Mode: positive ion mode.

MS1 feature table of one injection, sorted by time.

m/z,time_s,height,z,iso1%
185.984,7,2.7e1,-,-
381.834,7,1.2e1,-,-
223.064,8,1.7e1,-,-
383.837,8,1.7e1,-,-
265.864,9,1.8e1,-,-
224.064,10,6.1e0,-,-
306.883,11,1.7e1,-,-
102.965,11,1.3e1,-,-
221.081,11,1.0e1,-,-
108.906,11,5.1e0,-,-
300.867,12,1.7e1,-,-
146.955,12,1.5e1,-,-
274.851,12,5.1e0,-,-
267.893,13,1.7e1,-,-
302.852,13,1.3e1,-,-
113.941,13,1.3e1,-,-
417.867,13,4.1e0,-,-
382.838,14,2.1e1,-,-
155.004,14,1.7e1,-,-
272.882,14,1.3e1,-,-
377.839,14,1.1e1,-,-
291.884,14,9.1e0,-,-
161.972,15,1.7e1,-,-
381.841,15,1.1e1,-,-
126.972,15,1.0e1,-,-
259.851,15,1.0e1,-,-
119.974,15,7.3e0,-,-
143.457,16,4.1e0,-,-
156.965,17,1.2e1,-,-
159.966,17,1.1e1,-,-
236.939,18,1.4e1,-,-
293.884,18,8.5e0,-,-
195.917,19,1.0e1,-,-
113.937,19,1.0e1,-,-
105.966,19,6.1e0,-,-
100.973,21,1.2e1,-,-
268.893,21,9.1e0,-,-
156.992,22,5.1e0,-,-
223.065,23,1.7e1,-,-
188.983,23,1.6e1,-,-
